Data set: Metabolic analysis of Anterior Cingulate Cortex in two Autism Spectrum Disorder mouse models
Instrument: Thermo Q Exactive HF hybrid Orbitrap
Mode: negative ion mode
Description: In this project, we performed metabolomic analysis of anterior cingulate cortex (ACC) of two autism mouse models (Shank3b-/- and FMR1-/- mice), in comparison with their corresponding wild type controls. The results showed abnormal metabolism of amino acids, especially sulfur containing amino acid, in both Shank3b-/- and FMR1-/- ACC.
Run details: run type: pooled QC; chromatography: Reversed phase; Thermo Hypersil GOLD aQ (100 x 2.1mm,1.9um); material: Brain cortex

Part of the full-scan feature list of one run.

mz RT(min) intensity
235.9089 5.61 2.6e5
116.9059 5.62 2.0e5
234.9112 5.62 1.6e5
241.0835 5.62 1.2e5
121.0299 5.63 8.1e5
115.0405 5.64 4.6e5
487.1900 5.66 1.1e5
235.0415 5.66 1.6e5
236.0397 5.67 2.5e5
234.9873 5.67 1.4e5
235.9051 5.68 1.9e5
234.9076 5.70 1.1e5
235.9115 5.71 2.2e5
234.9140 5.71 1.4e5
116.9051 5.73 1.7e5
283.2566 5.73 1.2e5
116.9335 5.73 1.2e5
116.9509 5.73 1.9e5
992.3172 5.74 1.1e5
495.1025 5.74 5.4e5
236.0432 5.74 1.7e5
235.0450 5.74 1.1e5
235.9627 5.74 1.1e5
402.0700 5.77 3.0e5
235.9079 5.78 2.6e5
116.9058 5.78 2.0e5
234.9102 5.78 1.6e5
116.9328 5.79 1.8e5
236.0373 5.80 2.4e5
116.9509 5.80 1.9e5
235.0390 5.80 1.4e5
236.0430 5.81 1.6e5
116.9528 5.81 1.4e5
235.0444 5.81 1.2e5
121.0299 5.82 7.7e5
116.9513 5.84 1.9e5
390.1349 5.85 2.0e5
235.9100 5.86 2.5e5
188.0933 5.86 1.2e5
234.9126 5.87 1.5e5
121.0299 5.87 8.0e5
220.0655 5.87 1.9e5
116.9071 5.89 1.8e5
234.9899 5.89 1.3e5
116.9517 5.90 1.9e5
332.1261 5.90 1.4e5
234.9150 5.90 1.2e5
115.9237 5.92 1.2e5
116.9524 5.92 2.0e5
235.0409 5.92 1.6e5
121.0299 5.94 7.8e5
236.0359 5.95 2.0e5
116.9058 5.96 2.0e5
236.0416 5.97 2.4e5
235.0434 5.97 1.5e5
116.9223 5.98 6.3e5
116.9060 5.99 1.9e5
328.0461 5.99 1.4e5
134.0477 6.00 3.0e5
266.0901 6.00 1.1e5
326.1114 6.00 1.5e5
236.0367 6.01 1.9e5
235.0384 6.01 1.3e5
235.9120 6.04 1.9e5
116.9526 6.04 1.8e5
201.0259 6.07 6.2e5
116.9314 6.07 1.7e5
236.0430 6.08 1.9e5
235.0447 6.08 1.2e5
178.0514 6.11 2.0e5
116.0510 6.11 5.6e5
121.0299 6.12 8.3e5
116.9057 6.12 2.1e5
235.9083 6.13 2.5e5
142.9446 6.13 1.3e5
234.9108 6.13 1.6e5
232.9760 6.14 9.3e5
236.0392 6.14 2.5e5
235.0408 6.14 1.6e5
285.0863 6.14 1.5e5
116.0510 6.14 9.4e5
380.0430 6.14 4.6e5
379.0453 6.14 2.4e5
319.0242 6.14 1.7e5
320.0214 6.14 1.3e5
100.9340 6.15 5.7e5
174.9345 6.15 4.9e5
255.2276 6.15 2.1e5
172.9919 6.16 6.8e5
142.0666 6.16 3.6e5
269.2492 6.16 3.0e5
115.9432 6.18 1.2e5
237.9780 6.18 1.9e5
116.9318 6.20 2.4e5
115.9239 6.20 1.5e5
116.9069 6.21 1.7e5
403.5565 6.21 2.1e5
235.9059 6.22 2.3e5
235.9092 6.24 2.4e5
234.9109 6.26 1.5e5
236.0358 6.27 1.8e5
235.0405 6.29 1.5e5
137.0248 6.29 1.3e5
121.0299 6.29 8.3e5
116.9071 6.29 1.7e5
234.9142 6.29 1.3e5
236.0392 6.31 2.5e5
116.9517 6.31 1.9e5
235.9126 6.31 1.3e5
115.9434 6.31 1.2e5
404.1507 6.32 1.9e5
116.9514 6.36 1.9e5
235.9112 6.39 2.1e5
116.9070 6.39 1.6e5
234.9140 6.39 1.3e5
116.9524 6.40 1.8e5
115.9443 6.40 1.1e5
234.9900 6.41 1.2e5
235.0384 6.42 1.2e5
235.9090 6.42 2.3e5
116.9056 6.42 1.9e5
236.0433 6.43 1.8e5
235.0451 6.43 1.1e5
212.0028 6.49 4.5e5
234.9116 6.51 1.4e5
116.9059 6.52 1.9e5
115.8983 6.52 1.2e5
186.1140 6.57 8.2e5
116.9526 6.58 1.7e5
116.9509 6.59 1.8e5
582.1922 6.60 1.4e5
236.0429 6.61 1.8e5
235.0447 6.61 1.1e5
116.9062 6.63 1.8e5
807.3666 6.65 1.2e5
403.1793 6.66 3.0e5
116.9072 6.67 1.6e5
116.9511 6.68 1.8e5
236.0366 6.69 1.9e5
235.0384 6.69 1.2e5
235.9124 6.72 1.5e5
116.9074 6.72 1.2e5
235.9078 6.75 2.1e5
116.9322 6.78 1.2e5
171.0126 6.84 3.0e5
235.9873 6.85 1.5e5
692.3393 6.85 1.4e5
235.0408 6.85 1.3e5
236.0402 6.88 2.1e5
116.9323 6.89 1.6e5
235.9056 6.89 1.8e5
234.9082 6.89 1.2e5
235.9119 6.89 1.8e5
234.9144 6.89 1.2e5
192.0670 6.92 1.6e5
116.9070 6.95 1.7e5
115.8994 6.95 1.2e5
248.0795 6.95 1.2e5
134.0477 6.95 2.1e5
235.9063 6.97 1.8e5
234.9089 6.97 1.1e5
235.9094 6.98 2.0e5
399.2370 6.98 2.9e5
115.8981 6.98 1.4e5
234.9116 6.98 1.3e5
116.9509 7.00 1.6e5
235.9882 7.00 1.5e5
116.9331 7.01 1.3e5
116.9069 7.02 1.6e5
115.8993 7.02 1.2e5
235.0436 7.02 1.2e5
129.0562 7.05 6.4e5
115.9442 7.10 1.4e5
236.0434 7.10 1.1e5
235.9629 7.12 1.2e5
235.9077 7.13 2.0e5
784.1524 7.15 9.9e5
391.5721 7.15 2.0e5
115.9444 7.15 1.3e5
255.2273 7.15 1.3e5
116.9525 7.16 1.7e5
255.2257 7.16 1.3e5
116.9069 7.17 1.6e5
159.1031 7.17 3.1e5
419.7086 7.17 1.5e5
283.2573 7.17 1.3e5
236.0423 7.18 1.7e5
167.0206 7.19 2.9e5
149.0100 7.19 1.9e5
235.9123 7.22 1.3e5
121.0299 7.23 7.6e5
115.9433 7.23 1.4e5
236.0395 7.23 1.9e5
116.9514 7.24 1.7e5
235.0406 7.24 1.3e5
235.9879 7.25 1.4e5
201.1137 7.26 2.1e5
116.9526 7.28 1.6e5
115.9446 7.28 1.3e5
235.9087 7.28 1.9e5
